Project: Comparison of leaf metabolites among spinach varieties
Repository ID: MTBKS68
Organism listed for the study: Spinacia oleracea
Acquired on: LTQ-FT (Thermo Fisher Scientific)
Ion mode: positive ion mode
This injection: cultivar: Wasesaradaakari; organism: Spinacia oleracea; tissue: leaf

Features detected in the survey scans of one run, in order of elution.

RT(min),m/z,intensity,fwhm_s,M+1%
0.21,539.627,9.5e3,29,-
0.21,819.415,9.2e3,15,-
0.21,1495.719,8.4e3,44,-
0.21,610.261,5.1e3,12,-
0.34,540.934,4.5e3,29,-
0.37,1361.265,7.2e3,21,-
0.41,235.182,1.9e4,8,-
0.41,236.177,4.0e3,32,-
0.51,1116.059,5.3e3,29,-
0.54,1080.556,1.0e4,39,-
0.54,304.637,8.4e3,21,-
0.54,309.004,6.4e3,42,-
0.54,551.352,6.0e3,25,-
0.54,378.020,6.0e3,14,-
0.54,311.001,5.2e3,17,-
0.57,415.197,5.3e3,13,-
0.57,376.066,3.0e3,17,-
0.60,810.435,3.9e4,12,82
0.60,811.940,5.4e3,52,-
0.60,117.591,3.1e3,31,-
0.63,189.018,9.6e3,23,-
0.63,117.590,8.2e3,44,-
0.66,1080.222,5.7e3,20,-
0.71,378.027,3.8e4,70,-
0.71,189.018,1.7e4,25,-
0.71,376.023,9.8e3,21,-
0.71,378.020,6.2e3,13,-
0.71,376.050,5.4e3,54,-
0.71,554.265,4.6e3,23,-
0.71,469.354,4.5e3,32,-
0.71,810.974,4.3e3,17,-
0.71,811.454,4.1e3,19,-
0.71,540.628,3.5e3,14,-
0.77,309.991,2.2e3,15,-
0.80,308.001,4.0e4,32,-
0.80,309.998,3.2e4,29,-
0.80,188.019,1.8e4,30,-
0.80,304.637,1.1e4,15,-
0.80,547.935,1.0e4,59,-
0.80,394.335,6.2e3,19,-
0.80,553.605,3.7e3,17,-
0.83,609.243,9.1e3,41,-
0.83,810.849,8.5e3,39,52
0.83,539.617,4.5e3,24,-
0.86,1360.763,6.7e3,13,104
0.86,305.143,6.7e3,22,-
0.86,609.233,3.5e3,17,-
0.86,382.039,3.5e3,10,-
0.86,611.271,3.2e3,32,-
0.89,235.179,3.5e4,22,-
0.89,1139.657,4.8e3,29,-
0.93,553.931,1.7e4,23,-
0.93,818.872,2.4e3,19,-
0.99,611.299,4.7e3,41,-
1.02,359.748,7.3e3,49,-
1.05,188.019,1.3e4,20,-
1.05,570.311,3.5e3,15,-
1.11,378.029,2.6e4,17,-
1.11,1080.886,7.8e3,25,-
1.16,810.935,2.2e4,18,-
1.16,189.018,1.2e4,19,-
1.16,304.637,1.1e4,17,-
1.16,1361.764,8.3e3,46,-
1.16,751.070,7.1e3,66,-
1.16,376.023,6.3e3,25,-
1.16,188.021,5.8e3,32,-
1.16,305.143,5.2e3,18,-
1.16,811.452,3.8e3,20,-
1.22,641.271,5.7e3,20,-
1.22,377.032,4.8e3,54,-
1.31,562.838,8.7e3,46,-
1.31,611.215,3.6e3,11,-
1.33,811.402,1.4e4,29,-
1.33,405.455,3.6e3,20,-
1.38,309.998,3.0e4,37,-
1.38,381.041,3.5e3,12,-
1.41,359.753,8.3e3,43,-
1.41,539.618,7.2e3,19,-
1.41,611.269,4.6e3,41,-
1.41,405.216,4.5e3,35,-
1.41,236.177,4.4e3,34,-
1.44,189.018,9.7e3,22,-
1.47,810.433,2.8e4,46,-
1.47,607.265,1.3e4,108,-
1.47,540.600,9.5e3,54,57
1.47,405.452,6.4e3,85,-
1.47,539.608,6.2e3,20,-
1.47,215.850,5.8e3,12,-
1.47,223.443,5.2e3,12,-
1.50,309.004,6.1e3,39,-
1.50,189.020,3.5e3,15,-
1.53,570.813,4.2e3,32,-
1.56,405.205,6.3e3,12,-
1.61,608.268,4.7e3,22,-
1.61,541.290,3.5e3,15,-
1.64,405.209,1.4e4,112,-
1.64,405.461,1.1e4,86,-
1.64,1125.685,9.8e3,7,-
1.64,539.623,9.4e3,98,-
1.64,551.351,6.6e3,16,-
1.64,117.591,3.5e3,11,-
1.67,309.998,2.6e4,7,-
1.67,304.636,9.8e3,9,-
1.67,376.023,7.5e3,9,-
1.67,117.590,5.3e3,37,-
1.70,810.850,9.1e3,24,-
1.70,394.322,7.2e3,27,-
1.76,359.748,7.0e3,39,-
1.76,641.271,6.2e3,42,-
1.76,611.213,3.8e3,19,-
1.79,829.891,9.0e3,29,-
1.79,812.918,4.9e3,22,-
1.79,545.944,4.0e3,15,-
1.79,405.216,3.3e3,31,-
1.83,235.182,2.7e4,10,20
1.86,378.027,2.9e4,77,-
1.86,188.019,1.8e4,60,-
1.92,1254.534,5.1e3,23,-
1.95,1080.887,1.0e4,22,-
1.95,1361.765,7.8e3,20,-
1.95,359.751,6.2e3,27,-
1.98,309.998,3.5e4,35,-
1.98,810.433,2.9e4,48,-
1.98,304.637,8.5e3,22,-
2.01,405.460,7.3e3,39,-
2.01,379.032,6.0e3,35,-
2.01,611.267,4.2e3,31,-
2.06,829.891,1.1e4,14,-
2.06,562.838,8.1e3,42,-
2.06,553.584,3.7e3,23,-
2.09,405.210,1.1e4,60,-
2.09,1361.265,9.5e3,112,-
2.09,539.627,7.7e3,37,-
2.09,269.810,7.0e3,17,-
2.12,188.020,1.7e4,20,-
2.12,810.348,1.4e4,17,38
2.12,810.951,1.1e4,35,-
2.12,609.242,1.0e4,18,-
2.12,541.617,9.9e3,23,-
2.12,189.016,5.4e3,31,-
2.15,308.001,4.4e4,121,-
2.15,541.282,2.3e4,112,-
2.15,610.268,1.6e4,46,-
2.15,189.018,1.6e4,17,-
2.15,304.637,1.1e4,9,-
2.15,311.995,1.1e4,105,-
2.15,376.023,9.6e3,33,-
2.15,304.646,7.1e3,14,-
2.15,305.143,4.6e3,25,-
2.18,608.268,5.2e3,23,-
2.18,236.186,4.5e3,18,-
2.21,380.042,6.1e3,22,-
2.31,215.850,5.3e3,23,-
2.31,117.591,3.1e3,18,-
2.34,1361.766,8.6e3,17,-
2.34,379.032,3.8e3,15,-
2.40,304.637,7.8e3,18,-
2.43,309.998,3.3e4,13,-
2.43,188.019,1.6e4,39,-
2.43,415.449,1.4e4,13,-
2.43,189.018,1.4e4,15,-
2.43,117.590,6.3e3,33,-
2.43,547.941,5.4e3,25,158
2.46,235.179,3.6e4,34,-
2.46,1116.058,1.1e4,12,-
2.46,1360.766,6.6e3,10,-
2.51,309.004,7.1e3,93,-
2.51,541.268,4.2e3,47,-
2.57,812.918,5.9e3,13,-
2.60,469.354,5.3e3,44,-
2.60,987.313,4.8e3,15,-
2.60,379.030,3.5e3,32,-
2.63,829.390,1.2e4,42,-
2.63,547.935,9.9e3,62,-
2.63,304.637,8.5e3,10,-
2.63,540.934,7.8e3,42,-
2.66,378.020,5.2e3,19,-
2.66,236.178,3.4e3,12,-
2.68,235.182,2.2e4,6,-
2.68,757.061,5.6e3,25,-
2.68,554.265,5.5e3,14,-
2.73,394.329,7.4e3,15,-
2.76,235.182,2.9e4,12,-
2.82,540.951,4.5e4,16,-
2.82,810.443,4.3e4,7,87
2.82,376.031,3.8e4,34,-
2.82,415.198,1.9e4,35,-
2.82,189.018,1.7e4,19,-
2.82,810.462,1.7e4,13,-
2.82,376.023,1.0e4,20,-
2.82,811.455,6.9e3,20,-
2.82,305.143,5.0e3,12,-
2.88,269.810,7.0e3,38,-
2.88,611.299,4.4e3,7,-
2.88,570.811,3.5e3,41,-
2.88,818.877,3.4e3,22,-
2.88,405.188,2.6e3,15,-
2.91,304.637,8.4e3,15,-
2.91,311.001,4.8e3,13,-
2.96,579.271,6.5e3,10,-
